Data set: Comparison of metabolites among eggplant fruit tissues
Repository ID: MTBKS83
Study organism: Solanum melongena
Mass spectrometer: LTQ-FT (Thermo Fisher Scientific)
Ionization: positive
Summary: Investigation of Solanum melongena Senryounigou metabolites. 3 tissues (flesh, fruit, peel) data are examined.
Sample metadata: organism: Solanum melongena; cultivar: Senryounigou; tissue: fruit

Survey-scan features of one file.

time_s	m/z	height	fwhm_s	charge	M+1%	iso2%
3283	885.528	7.0e2	39	-	-	-
3283	1141.566	5.4e2	28	-	-	-
3283	1123.330	4.8e2	25	-	-	-
3286	1133.711	2.7e3	31	-	-	-
3286	1118.777	2.1e3	170	-	-	-
3286	1118.817	1.5e3	80	1	60	-
3286	714.573	1.1e3	45	-	-	-
3286	1104.719	1.0e3	34	-	-	-
3286	436.293	7.9e2	14	-	-	-
3286	559.352	7.6e2	42	-	-	-
3286	379.027	7.1e2	84	-	-	-
3286	871.678	7.0e2	25	-	-	-
3286	435.791	5.9e2	31	-	-	-
3286	561.844	5.7e2	28	-	-	-
3289	806.578	2.7e3	36	1	56	-
3289	714.586	1.5e3	34	1	43	-
3289	714.502	1.4e3	36	-	-	-
3289	613.508	8.8e2	31	-	-	-
3289	376.054	7.4e2	53	-	-	-
3289	380.047	4.9e2	25	-	-	-
3292	1489.080	1.3e3	22	1	82	-
3292	654.509	1.1e3	20	-	-	-
3292	613.471	7.6e2	25	-	-	-
3295	378.015	1.5e3	11	-	-	-
3295	1134.710	1.1e3	93	-	-	-
3295	792.520	1.0e3	34	-	-	-
3295	792.501	7.9e2	28	-	-	-
3295	792.478	6.8e2	28	-	-	-
3295	722.484	6.4e2	34	-	-	-
3295	379.031	6.1e2	22	-	-	-
3295	715.541	6.0e2	20	-	-	-
3297	613.457	1.4e3	25	1	44	-
3297	117.589	9.2e2	39	-	-	-
3297	845.591	7.7e2	20	-	-	-
3297	775.562	6.7e2	17	-	-	-
3297	806.531	5.5e2	31	-	-	-
3300	1133.793	2.0e3	56	-	-	-
3300	1132.834	1.7e3	45	-	-	-
3300	1133.572	9.8e2	70	-	-	-
3300	1120.755	8.4e2	31	-	-	-
3300	1134.835	7.2e2	25	-	-	-
3300	1125.586	7.0e2	25	-	-	-
3300	613.432	6.0e2	20	-	-	-
3300	378.005	5.7e2	25	-	-	-
3303	1132.613	1.1e3	72	-	-	-
3303	1147.758	9.2e2	34	-	-	-
3303	1083.688	8.8e2	39	-	-	-
3303	792.538	8.4e2	11	-	-	-
3303	1133.883	5.0e2	48	-	-	-
3306	1109.661	7.4e2	56	-	-	-
3306	793.523	6.9e2	20	-	-	-
3306	613.445	5.3e2	20	-	-	-
3309	1124.782	1.3e3	14	-	-	-
3309	436.276	1.2e3	124	-	-	-
3309	1102.536	9.5e2	34	-	-	-
3309	1141.617	8.3e2	43	-	-	-
3309	1102.639	7.1e2	54	-	-	-
3311	628.196	1.5e3	11	-	-	-
3311	1123.899	7.2e2	86	-	-	-
3314	1081.613	9.3e2	48	-	-	-
3314	1124.472	8.0e2	20	-	-	-
3314	1125.771	7.3e2	57	-	-	-
3314	1119.653	6.7e2	23	-	-	-
3314	304.638	6.1e2	37	-	-	-
3317	1120.696	1.1e3	40	-	-	-
3317	810.397	6.6e2	23	-	-	-
3317	378.051	5.7e2	60	-	-	-
3317	377.045	4.5e2	51	-	-	-
3317	236.180	3.4e2	31	-	-	-
3320	540.947	1.4e3	88	-	-	-
3320	1494.634	1.0e3	37	-	-	-
3326	609.295	1.5e3	23	-	-	-
3326	562.321	1.1e3	94	-	-	-
3326	1103.722	1.1e3	28	-	-	-
3326	1119.782	9.9e2	83	-	-	-
3326	1139.523	9.0e2	83	1	76	-
3326	1082.617	6.3e2	23	-	-	-
3326	566.349	5.9e2	14	-	-	-
3326	379.030	5.3e2	34	-	-	-
3328	378.040	2.4e3	43	-	-	-
3328	378.016	1.8e3	48	-	-	-
3328	1125.626	6.2e2	37	-	-	-
3328	810.827	3.9e2	23	-	-	-
3331	702.507	1.7e3	63	-	-	-
3331	377.030	5.9e2	37	-	-	-
3334	1119.821	7.5e2	11	-	-	-
3334	378.007	7.3e2	23	-	-	-
3334	569.828	7.3e2	79	-	-	-
3334	189.015	6.8e2	66	-	-	-
3334	1119.604	6.0e2	23	-	-	-
3334	810.943	5.8e2	29	-	-	-
3337	1119.695	1.8e3	20	-	-	-
3337	570.827	8.7e2	60	-	-	-
3337	561.840	8.5e2	51	-	-	-
3337	1101.606	8.3e2	37	-	-	-
3337	1139.783	6.6e2	26	1	80	-
3337	1141.750	6.5e2	29	-	-	-
3337	188.013	3.9e2	23	-	-	-
3340	1123.758	2.9e3	273	-	-	-
3340	380.026	7.4e2	88	-	-	-
